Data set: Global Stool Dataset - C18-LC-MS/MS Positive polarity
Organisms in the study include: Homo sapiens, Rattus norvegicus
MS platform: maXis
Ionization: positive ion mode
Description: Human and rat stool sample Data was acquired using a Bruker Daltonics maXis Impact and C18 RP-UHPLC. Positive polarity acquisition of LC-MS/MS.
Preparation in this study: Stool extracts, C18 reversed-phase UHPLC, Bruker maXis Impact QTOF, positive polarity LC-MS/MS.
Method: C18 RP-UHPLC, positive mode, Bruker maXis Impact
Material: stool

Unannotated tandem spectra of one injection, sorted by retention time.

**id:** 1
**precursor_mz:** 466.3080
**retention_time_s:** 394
|| mz || norm. int. ||
|| 133.0993 || 19 ||
|| 158.0790 || 23 ||
|| 185.1291 || 16 ||
|| 199.1455 || 24 ||
|| 209.1295 || 28 ||
|| 211.1451 || 16 ||
|| 213.1595 || 37 ||
|| 227.1372 || 37 ||
|| 227.1737 || 20 ||
|| 299.1332 || 37 ||
|| 319.2381 || 37 ||
|| 337.2478 || 72 ||
|| 412.2789 || 100 ||
|| 413.2807 || 30 ||

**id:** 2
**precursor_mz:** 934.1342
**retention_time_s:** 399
|| mz || norm. int. ||
|| 116.0683 || 66 ||
|| 120.0795 || 14 ||
|| 136.0733 || 30 ||
|| 143.1134 || 19 ||
|| 147.1100 || 12 ||
|| 187.1395 || 25 ||
|| 201.1222 || 13 ||
|| 229.1496 || 24 ||
|| 237.1178 || 85 ||
|| 238.1195 || 19 ||
|| 265.1140 || 19 ||
|| 299.1309 || 31 ||
|| 475.1617 || 100 ||
|| 476.1656 || 14 ||

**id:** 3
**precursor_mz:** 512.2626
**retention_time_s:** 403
|| mz || norm. int. ||
|| 133.0991 || 20 ||
|| 135.1151 || 14 ||
|| 145.0981 || 18 ||
|| 147.1171 || 24 ||
|| 157.0987 || 24 ||
|| 159.1146 || 27 ||
|| 199.1471 || 20 ||
|| 211.1459 || 18 ||
|| 213.1619 || 21 ||
|| 215.1775 || 24 ||
|| 321.2559 || 36 ||
|| 337.2322 || 100 ||
|| 338.2343 || 20 ||
|| 339.2647 || 36 ||

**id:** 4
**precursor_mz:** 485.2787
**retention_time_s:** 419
|| mz || norm. int. ||
|| 102.0637 || 41 ||
|| 117.0626 || 12 ||
|| 117.0875 || 11 ||
|| 124.0781 || 25 ||
|| 133.0806 || 100 ||
|| 135.0405 || 16 ||
|| 139.0482 || 16 ||
|| 146.0859 || 45 ||
|| 155.0971 || 15 ||
|| 174.0660 || 11 ||
|| 175.0888 || 20 ||
|| 177.1072 || 20 ||
|| 342.1716 || 15 ||
|| 376.1751 || 12 ||

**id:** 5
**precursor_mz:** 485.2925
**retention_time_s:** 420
|| mz || norm. int. ||
|| 102.0677 || 72 ||
|| 124.0798 || 41 ||
|| 133.0852 || 100 ||
|| 137.0614 || 20 ||
|| 139.0516 || 18 ||
|| 146.0907 || 47 ||
|| 155.0948 || 23 ||
|| 157.0818 || 14 ||
|| 162.1091 || 38 ||
|| 168.0826 || 12 ||
|| 171.1165 || 14 ||
|| 174.0706 || 11 ||
|| 177.1114 || 56 ||
|| 178.1153 || 11 ||

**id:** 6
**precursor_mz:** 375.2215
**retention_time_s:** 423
|| mz || norm. int. ||
|| 105.0669 || 23 ||
|| 107.0849 || 20 ||
|| 131.0828 || 21 ||
|| 145.0969 || 28 ||
|| 147.1138 || 28 ||
|| 159.1142 || 22 ||
|| 160.1200 || 20 ||
|| 199.1416 || 21 ||
|| 227.1777 || 27 ||
|| 245.1532 || 23 ||
|| 247.1644 || 27 ||
|| 254.1937 || 26 ||
|| 355.2541 || 100 ||
|| 356.2606 || 30 ||

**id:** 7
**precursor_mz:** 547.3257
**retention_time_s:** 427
|| mz || norm. int. ||
|| 102.0670 || 63 ||
|| 117.0906 || 18 ||
|| 124.0802 || 81 ||
|| 131.0654 || 21 ||
|| 133.0832 || 100 ||
|| 144.0767 || 14 ||
|| 146.0904 || 53 ||
|| 152.0516 || 20 ||
|| 155.0957 || 27 ||
|| 175.0921 || 19 ||
|| 177.1089 || 65 ||
|| 219.1208 || 18 ||
|| 221.1360 || 16 ||
|| 349.1730 || 15 ||

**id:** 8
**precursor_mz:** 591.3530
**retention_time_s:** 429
|| mz || norm. int. ||
|| 102.0659 || 51 ||
|| 124.0793 || 76 ||
|| 133.0843 || 100 ||
|| 134.0866 || 18 ||
|| 138.0287 || 14 ||
|| 144.0741 || 12 ||
|| 146.0921 || 27 ||
|| 155.0958 || 12 ||
|| 168.1064 || 13 ||
|| 174.0737 || 15 ||
|| 177.1112 || 61 ||
|| 196.0836 || 13 ||
|| 221.1352 || 17 ||
|| 437.2310 || 13 ||

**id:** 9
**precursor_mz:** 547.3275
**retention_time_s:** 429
|| mz || norm. int. ||
|| 102.0650 || 64 ||
|| 124.0791 || 38 ||
|| 133.0856 || 100 ||
|| 144.0745 || 24 ||
|| 146.0941 || 18 ||
|| 161.0651 || 17 ||
|| 168.1064 || 17 ||
|| 174.0716 || 19 ||
|| 175.0882 || 19 ||
|| 177.1087 || 72 ||
|| 233.0649 || 16 ||
|| 271.1386 || 16 ||
|| 277.0964 || 16 ||
|| 437.2256 || 17 ||

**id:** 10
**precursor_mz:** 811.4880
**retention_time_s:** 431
|| mz || norm. int. ||
|| 102.0672 || 42 ||
|| 117.0890 || 27 ||
|| 124.0781 || 36 ||
|| 131.0661 || 26 ||
|| 133.0851 || 77 ||
|| 144.0773 || 28 ||
|| 146.0916 || 34 ||
|| 155.0958 || 31 ||
|| 166.0887 || 30 ||
|| 175.0893 || 38 ||
|| 177.1112 || 100 ||
|| 221.1364 || 26 ||
|| 236.1257 || 27 ||
|| 289.1692 || 23 ||

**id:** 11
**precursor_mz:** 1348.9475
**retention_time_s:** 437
|| mz || norm. int. ||
|| 201.1586 || 2 ||
|| 321.2553 || 2 ||
|| 339.2669 || 3 ||
|| 414.2994 || 100 ||
|| 415.3026 || 34 ||
|| 416.3030 || 6 ||
|| 432.3098 || 98 ||
|| 433.3130 || 29 ||
|| 434.3180 || 5 ||
|| 450.3208 || 51 ||
|| 451.3246 || 19 ||
|| 452.3232 || 2 ||
|| 899.6326 || 8 ||
|| 900.6351 || 7 ||

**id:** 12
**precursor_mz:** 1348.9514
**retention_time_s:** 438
|| mz || norm. int. ||
|| 339.2695 || 6 ||
|| 414.2993 || 100 ||
|| 415.3029 || 44 ||
|| 416.3068 || 4 ||
|| 432.3086 || 87 ||
|| 433.3110 || 26 ||
|| 434.3193 || 5 ||
|| 435.3165 || 3 ||
|| 450.3191 || 56 ||
|| 451.3247 || 12 ||
|| 472.3001 || 5 ||
|| 473.3032 || 4 ||
|| 899.6331 || 14 ||
|| 900.6358 || 9 ||

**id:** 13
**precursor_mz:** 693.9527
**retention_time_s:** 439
|| mz || norm. int. ||
|| 175.1480 || 17 ||
|| 177.1114 || 18 ||
|| 215.1789 || 16 ||
|| 238.1404 || 13 ||
|| 264.1571 || 17 ||
|| 339.2633 || 45 ||
|| 414.2993 || 100 ||
|| 415.3045 || 21 ||
|| 472.2953 || 18 ||
|| 488.2663 || 83 ||
|| 489.2759 || 24 ||
|| 506.2741 || 50 ||
|| 507.2887 || 20 ||
|| 524.2899 || 12 ||

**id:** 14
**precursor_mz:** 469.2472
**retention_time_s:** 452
|| mz || norm. int. ||
|| 158.0964 || 11 ||
|| 159.1135 || 6 ||
|| 165.0700 || 8 ||
|| 186.1215 || 10 ||
|| 187.1081 || 6 ||
|| 232.1273 || 9 ||
|| 246.1475 || 100 ||
|| 247.1529 || 19 ||
|| 276.1765 || 7 ||
|| 295.1830 || 8 ||
|| 306.1500 || 6 ||
|| 451.2328 || 6 ||
|| 452.2473 || 7 ||
|| 469.2440 || 36 ||

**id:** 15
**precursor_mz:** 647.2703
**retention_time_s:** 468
|| mz || norm. int. ||
|| 177.1182 || 28 ||
|| 190.0831 || 16 ||
|| 271.1134 || 16 ||
|| 299.1386 || 100 ||
|| 300.1400 || 20 ||
|| 301.1171 || 29 ||
|| 327.1319 || 27 ||
|| 340.0986 || 26 ||
|| 411.1550 || 18 ||
|| 441.1747 || 27 ||
|| 443.1746 || 28 ||
|| 470.2982 || 25 ||
|| 475.1562 || 16 ||
|| 647.2696 || 36 ||

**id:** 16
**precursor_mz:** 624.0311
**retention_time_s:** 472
|| mz || norm. int. ||
|| 289.9406 || 2 ||
|| 331.9504 || 3 ||
|| 351.9665 || 2 ||
|| 393.9695 || 4 ||
|| 413.9801 || 4 ||
|| 415.9740 || 3 ||
|| 455.9867 || 3 ||
|| 475.9934 || 4 ||
|| 477.9898 || 6 ||
|| 540.0046 || 16 ||
|| 541.0080 || 2 ||
|| 558.0165 || 5 ||
|| 622.0287 || 100 ||
|| 624.0379 || 3 ||

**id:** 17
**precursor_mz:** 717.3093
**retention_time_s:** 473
|| mz || norm. int. ||
|| 131.0667 || 4 ||
|| 136.0746 || 6 ||
|| 164.0692 || 4 ||
|| 215.1310 || 6 ||
|| 267.8108 || 4 ||
|| 287.1291 || 6 ||
|| 299.1377 || 100 ||
|| 300.1429 || 29 ||
|| 301.1478 || 6 ||
|| 427.0099 || 4 ||
|| 431.1794 || 14 ||
|| 433.1835 || 5 ||
|| 468.7285 || 4 ||
|| 545.2252 || 5 ||

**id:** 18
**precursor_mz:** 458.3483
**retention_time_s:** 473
|| mz || norm. int. ||
|| 144.0957 || 20 ||
|| 173.0231 || 16 ||
|| 175.1474 || 17 ||
|| 195.1690 || 16 ||
|| 209.2259 || 17 ||
|| 229.8152 || 15 ||
|| 233.2252 || 23 ||
|| 240.1224 || 16 ||
|| 251.2383 || 18 ||
|| 263.2373 || 15 ||
|| 264.1056 || 16 ||
|| 287.1279 || 18 ||
|| 294.1697 || 18 ||
|| 458.3458 || 100 ||

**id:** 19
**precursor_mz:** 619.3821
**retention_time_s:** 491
|| mz || norm. int. ||
|| 165.0911 || 27 ||
|| 248.9835 || 17 ||
|| 331.9580 || 25 ||
|| 351.9633 || 17 ||
|| 393.9723 || 35 ||
|| 413.9771 || 26 ||
|| 415.9709 || 21 ||
|| 455.9863 || 16 ||
|| 475.9916 || 26 ||
|| 477.9877 || 50 ||
|| 540.0079 || 100 ||
|| 541.0159 || 18 ||
|| 558.0136 || 46 ||
|| 559.0203 || 15 ||

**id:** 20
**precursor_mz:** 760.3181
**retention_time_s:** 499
|| mz || norm. int. ||
|| 124.0785 || 19 ||
|| 177.1130 || 18 ||
|| 241.1285 || 30 ||
|| 255.1501 || 24 ||
|| 299.1361 || 100 ||
|| 300.1371 || 24 ||
|| 344.1639 || 20 ||
|| 381.1890 || 18 ||
|| 411.7139 || 17 ||
|| 427.3515 || 19 ||
|| 474.1905 || 49 ||
|| 475.1665 || 50 ||
|| 495.7198 || 18 ||
|| 594.6813 || 17 ||

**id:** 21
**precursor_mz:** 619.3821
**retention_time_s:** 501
|| mz || norm. int. ||
|| 165.0891 || 79 ||
|| 205.1204 || 17 ||
|| 247.9350 || 16 ||
|| 331.9513 || 21 ||
|| 393.9713 || 32 ||
|| 413.9747 || 21 ||
|| 415.9676 || 17 ||
|| 443.3480 || 22 ||
|| 455.9820 || 25 ||
|| 475.9948 || 38 ||
|| 477.9873 || 54 ||
|| 540.0066 || 100 ||
|| 558.0175 || 25 ||
|| 619.3776 || 24 ||

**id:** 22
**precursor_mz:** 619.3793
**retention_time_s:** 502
|| mz || norm. int. ||
|| 165.0901 || 31 ||
|| 269.9949 || 11 ||
|| 287.9465 || 12 ||
|| 331.9485 || 15 ||
|| 351.9599 || 14 ||
|| 393.9676 || 16 ||
|| 415.9704 || 15 ||
|| 443.3502 || 17 ||
|| 444.3561 || 14 ||
|| 455.9885 || 22 ||
|| 475.9974 || 15 ||
|| 477.9918 || 35 ||
|| 540.0056 || 100 ||
|| 558.0147 || 23 ||

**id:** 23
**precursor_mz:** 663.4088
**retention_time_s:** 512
|| mz || norm. int. ||
|| 119.0924 || 11 ||
|| 146.0934 || 10 ||
|| 197.1821 || 10 ||
|| 207.7910 || 10 ||
|| 343.0107 || 10 ||
|| 467.1468 || 10 ||
|| 484.3410 || 10 ||
|| 485.3658 || 21 ||
|| 487.3743 || 100 ||
|| 488.3747 || 37 ||
|| 489.3834 || 11 ||
|| 510.2479 || 11 ||
|| 523.0566 || 10 ||
|| 661.3776 || 11 ||

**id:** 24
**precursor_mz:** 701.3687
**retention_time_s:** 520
|| mz || norm. int. ||
|| 112.9079 || 9 ||
|| 130.1082 || 8 ||
|| 133.0878 || 10 ||
|| 155.0041 || 9 ||
|| 163.0753 || 8 ||
|| 299.1436 || 11 ||
|| 332.2507 || 10 ||
|| 424.9096 || 10 ||
|| 455.1181 || 8 ||
|| 539.3177 || 21 ||
|| 539.3901 || 10 ||
|| 550.6834 || 8 ||
|| 644.0120 || 9 ||
|| 701.3663 || 100 ||

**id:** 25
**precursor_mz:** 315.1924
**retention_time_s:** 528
|| mz || norm. int. ||
|| 114.0493 || 13 ||
|| 118.9924 || 12 ||
|| 131.0920 || 14 ||
|| 135.0842 || 11 ||
|| 145.0622 || 16 ||
|| 147.0798 || 12 ||
|| 154.0974 || 11 ||
|| 171.0766 || 23 ||
|| 187.1124 || 100 ||
|| 199.1114 || 16 ||
|| 200.1239 || 13 ||
|| 228.1522 || 19 ||
|| 281.0776 || 12 ||
|| 313.2393 || 12 ||

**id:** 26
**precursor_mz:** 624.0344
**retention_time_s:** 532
|| mz || norm. int. ||
|| 165.0903 || 6 ||
|| 331.9558 || 2 ||
|| 351.9534 || 3 ||
|| 393.9727 || 4 ||
|| 413.9754 || 4 ||
|| 415.9688 || 3 ||
|| 455.9847 || 5 ||
|| 475.9948 || 6 ||
|| 477.9922 || 6 ||
|| 540.0042 || 17 ||
|| 541.0068 || 2 ||
|| 558.0179 || 5 ||
|| 622.0289 || 100 ||
|| 624.0343 || 3 ||

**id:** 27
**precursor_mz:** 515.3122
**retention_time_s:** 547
|| mz || norm. int. ||
|| 104.1070 || 62 ||
|| 146.9820 || 27 ||
|| 162.9447 || 8 ||
|| 180.9564 || 7 ||
|| 184.0716 || 5 ||
|| 198.9655 || 5 ||
|| 240.0966 || 5 ||
|| 313.2732 || 35 ||
|| 419.2591 || 5 ||
|| 459.2460 || 100 ||
|| 460.2512 || 14 ||
|| 478.3325 || 15 ||
|| 479.3337 || 5 ||
|| 515.3080 || 7 ||

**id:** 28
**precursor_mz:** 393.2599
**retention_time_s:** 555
|| mz || norm. int. ||
|| 145.1001 || 8 ||
|| 147.1208 || 9 ||
|| 149.0316 || 8 ||
|| 151.0134 || 8 ||
|| 165.0457 || 9 ||
|| 285.1775 || 8 ||
|| 309.1523 || 8 ||
|| 319.1981 || 13 ||
|| 331.1281 || 11 ||
|| 331.2241 || 8 ||
|| 333.1441 || 17 ||
|| 351.1534 || 16 ||
|| 380.3658 || 10 ||
|| 393.2620 || 100 ||

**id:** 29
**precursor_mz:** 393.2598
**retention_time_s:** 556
|| mz || norm. int. ||
|| 184.0735 || 13 ||
|| 229.0744 || 8 ||
|| 277.1584 || 7 ||
|| 283.1181 || 9 ||
|| 296.2084 || 8 ||
|| 317.1793 || 8 ||
|| 332.1126 || 8 ||
|| 333.1452 || 16 ||
|| 335.1837 || 11 ||
|| 342.1344 || 8 ||
|| 347.2037 || 10 ||
|| 371.1800 || 8 ||
|| 374.7462 || 7 ||
|| 393.2605 || 100 ||

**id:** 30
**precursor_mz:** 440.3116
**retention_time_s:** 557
|| mz || norm. int. ||
|| 140.0707 || 12 ||
|| 155.0107 || 18 ||
|| 210.0489 || 11 ||
|| 266.2830 || 100 ||
|| 267.2861 || 36 ||
|| 284.2935 || 27 ||
|| 335.1790 || 15 ||
|| 335.2753 || 11 ||
|| 339.2203 || 14 ||
|| 364.2584 || 23 ||
|| 365.2556 || 15 ||
|| 369.3364 || 11 ||
|| 438.2665 || 13 ||
|| 438.2960 || 13 ||

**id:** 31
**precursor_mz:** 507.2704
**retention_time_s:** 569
|| mz || norm. int. ||
|| 59.0337 || 10 ||
|| 104.1075 || 13 ||
|| 165.0970 || 14 ||
|| 176.9854 || 15 ||
|| 184.0723 || 100 ||
|| 195.0025 || 23 ||
|| 231.0464 || 13 ||
|| 278.2253 || 10 ||
|| 292.1245 || 10 ||
|| 313.2673 || 16 ||
|| 337.1924 || 9 ||
|| 445.2566 || 14 ||
|| 446.2646 || 12 ||
|| 507.2724 || 18 ||

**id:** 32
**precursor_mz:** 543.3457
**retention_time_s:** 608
|| mz || norm. int. ||
|| 104.1064 || 49 ||
|| 146.9811 || 11 ||
|| 176.9829 || 7 ||
|| 184.0769 || 7 ||
|| 247.2592 || 11 ||
|| 273.0501 || 6 ||
|| 301.1378 || 7 ||
|| 341.3033 || 20 ||
|| 341.3461 || 9 ||
|| 477.2242 || 7 ||
|| 478.2243 || 8 ||
|| 487.2751 || 100 ||
|| 488.2634 || 20 ||
|| 506.3028 || 7 ||

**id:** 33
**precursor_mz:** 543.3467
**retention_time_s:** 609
|| mz || norm. int. ||
|| 104.1066 || 38 ||
|| 121.0591 || 10 ||
|| 146.9827 || 16 ||
|| 184.0777 || 14 ||
|| 268.1624 || 11 ||
|| 301.1346 || 17 ||
|| 332.7180 || 10 ||
|| 341.2998 || 33 ||
|| 373.1860 || 11 ||
|| 481.8896 || 10 ||
|| 487.2777 || 100 ||
|| 488.2841 || 15 ||
|| 492.3086 || 10 ||
|| 506.3516 || 13 ||

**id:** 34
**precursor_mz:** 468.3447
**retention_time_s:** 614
|| mz || norm. int. ||
|| 98.9831 || 18 ||
|| 137.1366 || 14 ||
|| 173.0208 || 17 ||
|| 294.3134 || 100 ||
|| 295.3233 || 21 ||
|| 297.0602 || 13 ||
|| 299.1551 || 13 ||
|| 308.9918 || 14 ||
|| 312.3222 || 33 ||
|| 339.2130 || 14 ||
|| 354.0692 || 14 ||
|| 357.2267 || 22 ||
|| 377.2718 || 13 ||
|| 425.2962 || 14 ||

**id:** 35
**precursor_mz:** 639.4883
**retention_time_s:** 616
|| mz || norm. int. ||
|| 321.2044 || 17 ||
|| 321.2464 || 7 ||
|| 322.2065 || 7 ||
|| 337.2009 || 14 ||
|| 339.2235 || 100 ||
|| 340.2239 || 8 ||
|| 343.2359 || 8 ||
|| 346.2753 || 10 ||
|| 355.1916 || 8 ||
|| 357.2315 || 90 ||
|| 358.2345 || 16 ||
|| 375.2428 || 33 ||
|| 376.2456 || 10 ||
|| 639.4904 || 23 ||

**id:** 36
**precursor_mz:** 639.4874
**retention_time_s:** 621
|| mz || norm. int. ||
|| 137.0923 || 22 ||
|| 165.0916 || 100 ||
|| 234.1418 || 17 ||
|| 242.1540 || 16 ||
|| 321.2081 || 34 ||
|| 337.1743 || 17 ||
|| 339.2157 || 41 ||
|| 340.2252 || 37 ||
|| 346.2670 || 20 ||
|| 355.2029 || 22 ||
|| 357.2291 || 86 ||
|| 358.2351 || 35 ||
|| 375.2428 || 29 ||
|| 639.4781 || 28 ||

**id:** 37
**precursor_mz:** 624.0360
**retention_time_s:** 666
|| mz || norm. int. ||
|| 125.9924 || 4 ||
|| 331.9526 || 3 ||
|| 413.9778 || 3 ||
|| 415.9734 || 4 ||
|| 455.9803 || 3 ||
|| 475.9899 || 4 ||
|| 477.9855 || 4 ||
|| 479.0020 || 3 ||
|| 540.0032 || 14 ||
|| 541.0176 || 3 ||
|| 558.0194 || 4 ||
|| 622.0296 || 100 ||
|| 622.1230 || 3 ||
|| 624.0308 || 4 ||

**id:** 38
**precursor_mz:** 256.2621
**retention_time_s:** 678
|| mz || norm. int. ||
|| 116.9630 || 10 ||
|| 117.9583 || 18 ||
|| 134.1017 || 11 ||
|| 156.9678 || 10 ||
|| 165.0714 || 10 ||
|| 167.0842 || 24 ||
|| 168.0884 || 16 ||
|| 172.9186 || 10 ||
|| 181.0603 || 11 ||
|| 200.1912 || 10 ||
|| 201.1598 || 11 ||
|| 209.0822 || 10 ||
|| 225.0789 || 11 ||
|| 256.2601 || 100 ||

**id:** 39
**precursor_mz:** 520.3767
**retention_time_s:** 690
|| mz || norm. int. ||
|| 109.1025 || 10 ||
|| 142.0257 || 13 ||
|| 154.9448 || 11 ||
|| 239.9748 || 11 ||
|| 313.7054 || 10 ||
|| 339.2170 || 10 ||
|| 348.3579 || 100 ||
|| 349.3682 || 25 ||
|| 355.2005 || 21 ||
|| 366.3730 || 46 ||
|| 378.3340 || 10 ||
|| 446.3484 || 15 ||
|| 501.3249 || 11 ||
|| 502.3600 || 19 ||

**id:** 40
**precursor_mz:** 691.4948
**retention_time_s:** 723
|| mz || norm. int. ||
|| 140.0735 || 9 ||
|| 199.9891 || 9 ||
|| 204.0657 || 8 ||
|| 259.9363 || 9 ||
|| 355.1512 || 8 ||
|| 396.1743 || 8 ||
|| 402.1711 || 8 ||
|| 444.1310 || 9 ||
|| 503.6828 || 8 ||
|| 517.9825 || 9 ||
|| 541.0897 || 8 ||
|| 626.8458 || 8 ||
|| 688.5623 || 9 ||
|| 691.4965 || 100 ||

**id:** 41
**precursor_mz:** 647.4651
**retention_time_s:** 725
|| mz || norm. int. ||
|| 80.8880 || 9 ||
|| 188.1061 || 9 ||
|| 233.1059 || 9 ||
|| 249.1002 || 9 ||
|| 305.2436 || 10 ||
|| 323.1799 || 9 ||
|| 327.2295 || 9 ||
|| 328.2373 || 9 ||
|| 335.1459 || 9 ||
|| 339.2846 || 12 ||
|| 363.1370 || 11 ||
|| 372.2349 || 9 ||
|| 635.9660 || 9 ||
|| 647.4706 || 100 ||

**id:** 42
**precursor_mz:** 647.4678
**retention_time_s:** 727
|| mz || norm. int. ||
|| 158.9664 || 9 ||
|| 216.9613 || 11 ||
|| 300.1902 || 9 ||
|| 306.1222 || 9 ||
|| 319.2603 || 9 ||
|| 327.2250 || 12 ||
|| 329.2392 || 10 ||
|| 333.2789 || 9 ||
|| 335.1626 || 15 ||
|| 341.2968 || 9 ||
|| 357.1884 || 10 ||
|| 449.2172 || 9 ||
|| 548.3067 || 12 ||
|| 647.4725 || 100 ||

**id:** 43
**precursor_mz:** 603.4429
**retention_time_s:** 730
|| mz || norm. int. ||
|| 149.0562 || 10 ||
|| 149.9773 || 11 ||
|| 165.0843 || 11 ||
|| 204.9668 || 12 ||
|| 327.2353 || 16 ||
|| 328.2412 || 17 ||
|| 341.0695 || 11 ||
|| 409.1324 || 11 ||
|| 420.0724 || 12 ||
|| 428.1530 || 12 ||
|| 433.1069 || 11 ||
|| 466.8244 || 11 ||
|| 600.7994 || 12 ||
|| 603.4459 || 100 ||

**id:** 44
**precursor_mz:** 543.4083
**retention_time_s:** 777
|| mz || norm. int. ||
|| 159.1244 || 11 ||
|| 160.1214 || 12 ||
|| 166.0946 || 10 ||
|| 201.0837 || 10 ||
|| 213.1691 || 10 ||
|| 249.1507 || 11 ||
|| 255.0430 || 9 ||
|| 278.8091 || 10 ||
|| 381.7865 || 14 ||
|| 387.1691 || 12 ||
|| 389.2997 || 9 ||
|| 397.4644 || 16 ||
|| 404.7336 || 10 ||
|| 543.4154 || 100 ||

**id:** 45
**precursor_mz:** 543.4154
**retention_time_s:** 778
|| mz || norm. int. ||
|| 144.0653 || 17 ||
|| 198.0482 || 13 ||
|| 225.0728 || 15 ||
|| 240.9147 || 15 ||
|| 264.2575 || 14 ||
|| 265.2602 || 12 ||
|| 269.1299 || 13 ||
|| 279.1643 || 13 ||
|| 288.1596 || 15 ||
|| 309.0192 || 13 ||
|| 315.1785 || 15 ||
|| 389.7311 || 13 ||
|| 496.2903 || 14 ||
|| 543.4181 || 100 ||

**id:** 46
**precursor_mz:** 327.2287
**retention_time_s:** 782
|| mz || norm. int. ||
|| 123.1175 || 14 ||
|| 135.1140 || 11 ||
|| 144.0939 || 13 ||
|| 149.1430 || 11 ||
|| 151.0038 || 11 ||
|| 200.9880 || 11 ||
|| 201.0836 || 12 ||
|| 210.8882 || 11 ||
|| 215.1791 || 11 ||
|| 238.8814 || 12 ||
|| 256.2675 || 18 ||
|| 268.9962 || 12 ||
|| 272.1416 || 12 ||
|| 327.2304 || 100 ||

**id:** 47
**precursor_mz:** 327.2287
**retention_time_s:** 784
|| mz || norm. int. ||
|| 121.0985 || 16 ||
|| 128.0171 || 13 ||
|| 128.9566 || 10 ||
|| 135.1175 || 11 ||
|| 157.1048 || 11 ||
|| 182.0324 || 11 ||
|| 187.1255 || 12 ||
|| 198.8854 || 11 ||
|| 215.8913 || 13 ||
|| 240.8787 || 11 ||
|| 279.9154 || 13 ||
|| 310.1489 || 13 ||
|| 325.2128 || 33 ||
|| 327.2293 || 100 ||

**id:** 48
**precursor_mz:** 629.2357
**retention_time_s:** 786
|| mz || norm. int. ||
|| 148.0021 || 10 ||
|| 161.1037 || 8 ||
|| 302.1460 || 8 ||
|| 318.1140 || 8 ||
|| 331.1020 || 100 ||
|| 332.1002 || 15 ||
|| 333.1132 || 8 ||
|| 343.1002 || 46 ||
|| 344.1074 || 9 ||
|| 345.0746 || 10 ||
|| 398.0070 || 10 ||
|| 405.2851 || 9 ||
|| 434.2114 || 9 ||
|| 484.2744 || 8 ||

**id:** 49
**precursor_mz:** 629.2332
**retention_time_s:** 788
|| mz || norm. int. ||
|| 195.1300 || 10 ||
|| 254.3035 || 11 ||
|| 264.1345 || 11 ||
|| 279.3002 || 10 ||
|| 299.1176 || 15 ||
|| 310.2781 || 12 ||
|| 331.1052 || 100 ||
|| 332.1068 || 58 ||
|| 343.1026 || 37 ||
|| 344.1054 || 19 ||
|| 345.2193 || 12 ||
|| 372.1418 || 11 ||
|| 425.3886 || 10 ||
|| 629.2346 || 16 ||

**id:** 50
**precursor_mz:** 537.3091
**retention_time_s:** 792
|| mz || norm. int. ||
|| 66.8893 || 9 ||
|| 208.1261 || 9 ||
|| 211.0065 || 11 ||
|| 235.1675 || 10 ||
|| 273.1162 || 10 ||
|| 278.9649 || 9 ||
|| 283.0267 || 9 ||
|| 286.1654 || 9 ||
|| 322.9967 || 11 ||
|| 474.7077 || 9 ||
|| 509.4213 || 9 ||
|| 513.9941 || 10 ||
|| 535.3322 || 21 ||
|| 537.3063 || 100 ||

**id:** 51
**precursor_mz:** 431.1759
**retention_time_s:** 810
|| mz || norm. int. ||
|| 105.0304 || 10 ||
|| 109.0985 || 12 ||
|| 155.0102 || 10 ||
|| 205.1145 || 11 ||
|| 207.0950 || 10 ||
|| 211.0038 || 11 ||
|| 271.1058 || 11 ||
|| 274.9293 || 10 ||
|| 279.1509 || 12 ||
|| 299.1682 || 11 ||
|| 355.1389 || 11 ||
|| 415.1455 || 23 ||
|| 429.3142 || 12 ||
|| 431.1776 || 100 ||

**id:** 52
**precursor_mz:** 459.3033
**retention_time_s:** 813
|| mz || norm. int. ||
|| 136.0785 || 14 ||
|| 162.0732 || 18 ||
|| 172.1352 || 13 ||
|| 227.0392 || 13 ||
|| 235.0511 || 53 ||
|| 243.0296 || 13 ||
|| 291.1113 || 65 ||
|| 292.1185 || 17 ||
|| 347.1788 || 100 ||
|| 348.1844 || 30 ||
|| 367.3071 || 14 ||
|| 417.3304 || 24 ||
|| 457.3095 || 32 ||
|| 457.3695 || 22 ||

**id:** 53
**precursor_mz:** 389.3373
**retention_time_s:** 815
|| mz || norm. int. ||
|| 118.0986 || 19 ||
|| 143.9746 || 16 ||
|| 149.0243 || 100 ||
|| 150.0262 || 15 ||
|| 163.0828 || 14 ||
|| 180.8757 || 16 ||
|| 190.8940 || 15 ||
|| 206.0494 || 16 ||
|| 258.1600 || 19 ||
|| 263.2373 || 14 ||
|| 269.1364 || 17 ||
|| 302.2878 || 14 ||
|| 387.3800 || 14 ||
|| 389.3410 || 38 ||

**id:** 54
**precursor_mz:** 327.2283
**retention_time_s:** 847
|| mz || norm. int. ||
|| 117.9607 || 25 ||
|| 148.0868 || 7 ||
|| 165.1224 || 7 ||
|| 192.8681 || 12 ||
|| 194.8692 || 10 ||
|| 215.8919 || 7 ||
|| 217.8833 || 10 ||
|| 228.8958 || 11 ||
|| 233.8981 || 20 ||
|| 234.9024 || 7 ||
|| 235.8932 || 11 ||
|| 238.8748 || 14 ||
|| 243.8859 || 9 ||
|| 327.2285 || 100 ||

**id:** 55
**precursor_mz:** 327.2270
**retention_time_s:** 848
|| mz || norm. int. ||
|| 118.9672 || 8 ||
|| 143.0887 || 9 ||
|| 218.8832 || 10 ||
|| 220.8668 || 10 ||
|| 222.8678 || 19 ||
|| 230.8997 || 10 ||
|| 233.8974 || 14 ||
|| 235.8947 || 10 ||
|| 238.8742 || 12 ||
|| 245.0342 || 8 ||
|| 261.8996 || 10 ||
|| 285.2931 || 10 ||
|| 325.2164 || 17 ||
|| 327.2266 || 100 ||

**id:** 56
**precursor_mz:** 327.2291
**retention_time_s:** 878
|| mz || norm. int. ||
|| 130.9986 || 7 ||
|| 192.8742 || 10 ||
|| 194.8658 || 14 ||
|| 202.8660 || 10 ||
|| 210.8803 || 14 ||
|| 215.8948 || 14 ||
|| 220.8689 || 15 ||
|| 233.8978 || 19 ||
|| 235.8948 || 11 ||
|| 243.8876 || 8 ||
|| 244.8741 || 9 ||
|| 253.9064 || 11 ||
|| 325.2084 || 7 ||
|| 327.2303 || 100 ||

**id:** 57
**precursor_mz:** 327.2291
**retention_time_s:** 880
|| mz || norm. int. ||
|| 115.9646 || 19 ||
|| 116.9723 || 11 ||
|| 126.9690 || 9 ||
|| 189.0777 || 8 ||
|| 194.8706 || 9 ||
|| 215.8904 || 23 ||
|| 222.8647 || 12 ||
|| 228.8922 || 12 ||
|| 233.8963 || 17 ||
|| 235.8984 || 15 ||
|| 238.8812 || 11 ||
|| 243.8883 || 10 ||
|| 325.2098 || 10 ||
|| 327.2284 || 100 ||

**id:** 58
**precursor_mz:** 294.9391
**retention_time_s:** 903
|| mz || norm. int. ||
|| 98.9618 || 14 ||
|| 115.9642 || 67 ||
|| 117.9598 || 100 ||
|| 118.9615 || 18 ||
|| 119.9529 || 14 ||
|| 133.9705 || 12 ||
|| 185.9717 || 11 ||
|| 203.9698 || 10 ||
|| 211.9452 || 23 ||
|| 229.9628 || 25 ||
|| 231.9497 || 23 ||
|| 234.2267 || 11 ||
|| 247.9699 || 11 ||
|| 249.9619 || 18 ||

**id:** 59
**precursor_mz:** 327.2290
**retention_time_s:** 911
|| mz || norm. int. ||
|| 117.9598 || 13 ||
|| 192.8732 || 27 ||
|| 212.8723 || 15 ||
|| 215.8895 || 27 ||
|| 217.8833 || 18 ||
|| 220.8700 || 24 ||
|| 230.8663 || 17 ||
|| 232.8656 || 15 ||
|| 233.9029 || 20 ||
|| 235.8954 || 13 ||
|| 243.8889 || 36 ||
|| 251.9101 || 16 ||
|| 325.2187 || 23 ||
|| 327.2303 || 100 ||

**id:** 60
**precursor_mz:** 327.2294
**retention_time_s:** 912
|| mz || norm. int. ||
|| 115.9706 || 20 ||
|| 116.9733 || 16 ||
|| 158.9916 || 16 ||
|| 192.8674 || 22 ||
|| 202.8667 || 14 ||
|| 210.8791 || 20 ||
|| 215.8847 || 28 ||
|| 217.8836 || 14 ||
|| 220.8644 || 29 ||
|| 233.8984 || 20 ||
|| 235.8894 || 21 ||
|| 251.9132 || 16 ||
|| 325.2240 || 31 ||
|| 327.2295 || 100 ||

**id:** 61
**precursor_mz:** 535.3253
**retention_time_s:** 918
|| mz || norm. int. ||
|| 140.0425 || 72 ||
|| 175.0158 || 95 ||
|| 179.0596 || 73 ||
|| 254.1007 || 66 ||
|| 255.0553 || 76 ||
|| 256.2503 || 73 ||
|| 264.2681 || 100 ||
|| 301.2097 || 71 ||
|| 314.9771 || 76 ||
|| 355.2736 || 69 ||
|| 408.7783 || 92 ||
|| 424.9296 || 72 ||
|| 426.7888 || 100 ||
|| 441.3690 || 77 ||

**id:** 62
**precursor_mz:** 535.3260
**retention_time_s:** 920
|| mz || norm. int. ||
|| 68.0437 || 9 ||
|| 94.9561 || 10 ||
|| 241.9123 || 10 ||
|| 246.1446 || 9 ||
|| 264.2612 || 21 ||
|| 289.1255 || 9 ||
|| 292.8043 || 9 ||
|| 299.1340 || 15 ||
|| 318.7876 || 11 ||
|| 323.0933 || 9 ||
|| 381.8018 || 9 ||
|| 532.3992 || 9 ||
|| 533.3152 || 10 ||
|| 535.3245 || 100 ||

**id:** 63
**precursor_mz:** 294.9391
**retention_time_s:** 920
|| mz || norm. int. ||
|| 115.9642 || 100 ||
|| 116.9665 || 13 ||
|| 117.9588 || 100 ||
|| 119.9555 || 27 ||
|| 133.9736 || 15 ||
|| 151.1113 || 11 ||
|| 185.9649 || 12 ||
|| 198.0202 || 11 ||
|| 211.9474 || 22 ||
|| 215.9321 || 16 ||
|| 229.9566 || 27 ||
|| 235.2408 || 11 ||
|| 247.9657 || 22 ||
|| 293.1139 || 11 ||

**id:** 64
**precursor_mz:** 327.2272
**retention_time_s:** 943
|| mz || norm. int. ||
|| 115.9628 || 26 ||
|| 176.8825 || 14 ||
|| 192.8791 || 16 ||
|| 194.8680 || 18 ||
|| 210.8836 || 14 ||
|| 215.8911 || 23 ||
|| 217.8835 || 24 ||
|| 232.8586 || 16 ||
|| 233.8975 || 26 ||
|| 234.8961 || 19 ||
|| 240.8773 || 19 ||
|| 243.8842 || 27 ||
|| 325.2157 || 35 ||
|| 327.2255 || 100 ||

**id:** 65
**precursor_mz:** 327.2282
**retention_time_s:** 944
|| mz || norm. int. ||
|| 116.9721 || 18 ||
|| 210.8833 || 29 ||
|| 212.8813 || 12 ||
|| 215.8907 || 17 ||
|| 220.8672 || 16 ||
|| 230.8836 || 16 ||
|| 233.8990 || 33 ||
|| 235.8972 || 20 ||
|| 238.8800 || 16 ||
|| 243.8849 || 18 ||
|| 245.8700 || 14 ||
|| 261.8924 || 13 ||
|| 325.2103 || 16 ||
|| 327.2302 || 100 ||

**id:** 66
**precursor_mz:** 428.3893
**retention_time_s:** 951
|| mz || norm. int. ||
|| 64.0317 || 9 ||
|| 133.1022 || 8 ||
|| 165.0884 || 9 ||
|| 207.0751 || 9 ||
|| 225.0371 || 9 ||
|| 233.0812 || 9 ||
|| 233.1207 || 8 ||
|| 335.1337 || 8 ||
|| 337.1161 || 8 ||
|| 340.1778 || 8 ||
|| 341.1721 || 8 ||
|| 374.0120 || 9 ||
|| 408.3807 || 9 ||
|| 428.3886 || 100 ||

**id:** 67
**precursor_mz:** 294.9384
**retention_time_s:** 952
|| mz || norm. int. ||
|| 90.9793 || 11 ||
|| 115.9639 || 100 ||
|| 116.9677 || 20 ||
|| 117.9585 || 74 ||
|| 119.9556 || 16 ||
|| 120.9585 || 10 ||
|| 125.9630 || 18 ||
|| 151.0135 || 11 ||
|| 211.9471 || 14 ||
|| 213.9420 || 17 ||
|| 229.9531 || 13 ||
|| 231.9601 || 25 ||
|| 263.0889 || 10 ||
|| 293.1833 || 10 ||

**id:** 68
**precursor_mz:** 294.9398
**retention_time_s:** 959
|| mz || norm. int. ||
|| 115.9656 || 44 ||
|| 116.9643 || 11 ||
|| 117.9577 || 100 ||
|| 119.9557 || 24 ||
|| 137.9780 || 9 ||
|| 148.1233 || 9 ||
|| 158.9625 || 24 ||
|| 178.0294 || 11 ||
|| 211.9404 || 14 ||
|| 213.9387 || 11 ||
|| 221.1479 || 9 ||
|| 229.9517 || 12 ||
|| 231.9568 || 9 ||
|| 247.9694 || 16 ||

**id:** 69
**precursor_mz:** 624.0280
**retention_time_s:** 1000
|| mz || norm. int. ||
|| 289.9433 || 2 ||
|| 331.9534 || 2 ||
|| 351.9548 || 2 ||
|| 393.9716 || 4 ||
|| 413.9727 || 2 ||
|| 415.9700 || 3 ||
|| 455.9884 || 4 ||
|| 475.9904 || 3 ||
|| 477.9875 || 4 ||
|| 540.0035 || 16 ||
|| 541.0023 || 2 ||
|| 558.0153 || 6 ||
|| 622.0287 || 100 ||
|| 624.0283 || 4 ||

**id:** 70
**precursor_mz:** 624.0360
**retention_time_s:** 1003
|| mz || norm. int. ||
|| 331.9474 || 2 ||
|| 353.9544 || 2 ||
|| 373.9598 || 2 ||
|| 393.9669 || 4 ||
|| 413.9732 || 4 ||
|| 415.9730 || 2 ||
|| 455.9864 || 4 ||
|| 475.9916 || 6 ||
|| 477.9875 || 7 ||
|| 540.0046 || 16 ||
|| 541.0053 || 3 ||
|| 558.0139 || 6 ||
|| 622.0275 || 100 ||
|| 624.0325 || 3 ||

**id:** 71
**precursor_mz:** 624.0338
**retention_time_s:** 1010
|| mz || norm. int. ||
|| 331.9511 || 2 ||
|| 351.9583 || 2 ||
|| 393.9704 || 2 ||
|| 413.9723 || 3 ||
|| 415.9706 || 2 ||
|| 455.9889 || 2 ||
|| 457.9773 || 2 ||
|| 475.9930 || 4 ||
|| 477.9901 || 5 ||
|| 540.0047 || 12 ||
|| 541.0082 || 2 ||
|| 558.0128 || 4 ||
|| 622.0313 || 100 ||
|| 624.0361 || 3 ||

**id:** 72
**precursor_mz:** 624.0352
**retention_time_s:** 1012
|| mz || norm. int. ||
|| 289.9431 || 3 ||
|| 331.9538 || 4 ||
|| 351.9582 || 2 ||
|| 393.9709 || 4 ||
|| 413.9728 || 3 ||
|| 415.9677 || 3 ||
|| 455.9844 || 4 ||
|| 475.9921 || 3 ||
|| 477.9895 || 7 ||
|| 540.0056 || 17 ||
|| 541.0051 || 2 ||
|| 558.0140 || 7 ||
|| 622.0281 || 100 ||
|| 624.0333 || 3 ||

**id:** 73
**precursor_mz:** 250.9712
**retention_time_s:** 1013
|| mz || norm. int. ||
|| 93.8801 || 12 ||
|| 113.9638 || 9 ||
|| 115.9588 || 100 ||
|| 131.0848 || 10 ||
|| 133.9685 || 31 ||
|| 149.9016 || 10 ||
|| 164.9903 || 13 ||
|| 168.9965 || 10 ||
|| 169.8659 || 10 ||
|| 171.0337 || 10 ||
|| 183.0770 || 10 ||
|| 189.1632 || 11 ||
|| 209.0848 || 10 ||
|| 243.8699 || 10 ||

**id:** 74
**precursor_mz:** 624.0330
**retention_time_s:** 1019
|| mz || norm. int. ||
|| 289.9407 || 2 ||
|| 331.9543 || 2 ||
|| 351.9572 || 3 ||
|| 393.9707 || 4 ||
|| 413.9765 || 3 ||
|| 415.9718 || 2 ||
|| 455.9871 || 4 ||
|| 475.9955 || 5 ||
|| 477.9876 || 6 ||
|| 540.0055 || 14 ||
|| 541.0083 || 2 ||
|| 558.0169 || 7 ||
|| 622.0297 || 100 ||
|| 624.0290 || 5 ||
